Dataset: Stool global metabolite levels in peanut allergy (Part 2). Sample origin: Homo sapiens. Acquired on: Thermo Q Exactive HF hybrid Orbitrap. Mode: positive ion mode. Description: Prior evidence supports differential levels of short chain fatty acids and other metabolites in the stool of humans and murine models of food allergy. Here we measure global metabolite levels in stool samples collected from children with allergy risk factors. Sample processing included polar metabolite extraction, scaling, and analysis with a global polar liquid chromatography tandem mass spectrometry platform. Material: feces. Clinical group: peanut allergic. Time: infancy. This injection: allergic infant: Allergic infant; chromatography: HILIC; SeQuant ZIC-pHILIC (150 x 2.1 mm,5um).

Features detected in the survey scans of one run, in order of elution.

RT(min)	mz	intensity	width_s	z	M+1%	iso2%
6.85	177.0656	2.4e5	6	-	-	-
6.85	118.0868	2.4e5	14	-	-	-
6.85	189.0870	2.3e5	9	-	-	-
6.85	242.1569	2.0e5	16	-	-	-
6.85	123.0407	1.9e5	9	-	-	-
6.85	253.6414	1.6e5	25	-	-	-
6.88	289.1492	4.2e5	25	-	-	-
6.88	159.0656	2.5e5	30	-	-	-
6.88	326.1439	2.4e5	14	-	-	-
6.88	202.1079	1.6e5	6	-	-	-
6.88	328.1975	1.4e5	27	-	-	-
6.91	300.3401	7.6e5	6	-	-	-
6.91	192.1060	4.2e5	16	-	-	-
6.91	245.0779	3.8e5	16	-	-	-
6.91	431.2236	2.8e5	22	1	34	-
6.91	134.0816	1.9e5	9	-	-	-
6.91	139.0183	1.9e5	8	-	-	-
6.91	150.0885	1.6e5	12	-	-	-
6.91	271.0919	1.4e5	16	-	-	-
6.91	198.0730	1.4e5	8	-	-	-
6.91	255.6673	1.2e5	6	-	-	-
6.91	243.1386	1.2e5	8	-	-	-
6.91	181.1024	1.1e5	13	-	-	-
6.91	183.1297	1.1e5	16	-	-	-
6.93	160.0975	2.4e5	8	-	-	-
6.93	199.0836	2.4e5	16	-	-	-
6.93	177.0663	2.4e5	10	-	-	-
6.93	168.0634	1.9e5	13	-	-	-
6.93	234.0764	1.9e5	10	-	-	-
6.93	230.1572	1.8e5	22	-	-	-
6.93	192.0871	1.5e5	10	-	-	-
6.93	175.0795	1.3e5	16	-	-	-
6.93	226.0831	1.3e5	6	-	-	-
6.93	376.1770	1.2e5	14	-	-	-
6.93	351.1748	1.1e5	10	-	-	-
6.96	113.0354	5.5e5	13	-	-	-
6.96	126.0666	3.9e5	8	-	-	-
6.96	431.2191	3.3e5	22	1	29	-
6.96	112.0762	2.7e5	16	-	-	-
6.96	316.1045	2.3e5	26	-	-	-
6.96	344.2087	2.0e5	16	-	-	-
6.96	230.1594	2.0e5	17	-	-	-
6.96	99.0448	1.6e5	13	-	-	-
6.96	243.6310	1.5e5	6	-	-	-
6.96	82.0658	1.5e5	8	-	-	-
6.96	188.1113	1.2e5	6	-	-	-
6.96	180.1596	1.2e5	9	-	-	-
6.96	160.0429	1.1e5	10	-	-	-
6.96	375.1997	1.1e5	16	-	-	-
6.96	194.1400	1.1e5	11	-	-	-
6.96	197.0930	1.1e5	8	-	-	-
6.96	267.1214	1.0e5	16	-	-	-
6.98	166.0484	6.7e5	8	-	-	-
6.98	189.0876	5.2e5	19	-	-	-
6.98	132.0661	4.4e5	20	-	-	-
6.98	130.0868	4.0e5	17	-	-	-
6.98	247.1108	3.8e5	17	-	-	-
6.98	146.0491	3.4e5	16	-	-	-
6.98	253.1398	3.0e5	31	-	-	-
6.98	198.0745	2.4e5	10	-	-	-
6.98	298.1162	1.5e5	17	-	-	-
6.98	156.0659	1.3e5	26	-	-	-
6.98	317.1722	1.3e5	20	-	-	-
6.98	90.0920	1.2e5	6	-	-	-
6.98	146.1179	1.2e5	9	-	-	-
7.01	120.0662	2.7e5	9	-	-	-
7.01	134.0818	2.4e5	9	-	-	-
7.01	137.0657	2.0e5	6	-	-	-
7.01	176.0496	1.8e5	20	-	-	-
7.01	326.0364	1.8e5	24	-	-	-
7.01	263.1254	1.6e5	20	-	-	-
7.01	298.1131	1.5e5	20	-	-	-
7.01	304.1490	1.4e5	22	-	-	-
7.01	144.1024	1.2e5	11	-	-	-
7.04	166.1241	7.5e5	6	1	13	-
7.04	166.0470	7.1e5	9	-	-	-
7.04	126.0668	3.4e5	13	-	-	-
7.04	190.0866	1.2e5	17	-	-	-
7.04	258.1099	1.2e5	15	-	-	-
7.04	316.2220	1.0e5	40	-	-	-
7.06	217.0648	5.8e5	13	-	-	-
7.06	236.1118	4.1e5	28	-	-	-
7.06	182.6283	3.8e5	27	2	22	-
7.06	118.0657	3.0e5	18	-	-	-
7.06	131.0498	2.2e5	17	-	-	-
7.06	146.9807	1.9e5	17	-	-	-
7.06	158.0928	1.6e5	13	-	-	-
7.06	279.1355	1.6e5	20	-	-	-
7.06	120.1046	1.6e5	17	-	-	-
7.06	166.0647	1.5e5	11	-	-	-
7.06	234.0784	1.5e5	25	-	-	-
7.06	259.1664	1.4e5	13	-	-	-
7.06	120.0570	1.4e5	11	-	-	-
7.06	165.5785	1.4e5	17	-	-	-
7.06	189.1242	1.2e5	25	-	-	-
7.06	304.1519	1.2e5	27	-	-	-
7.06	181.1027	1.2e5	16	-	-	-
7.06	198.0748	1.1e5	11	-	-	-
7.06	306.1644	1.1e5	28	-	-	-
7.06	166.5952	1.1e5	19	-	-	-
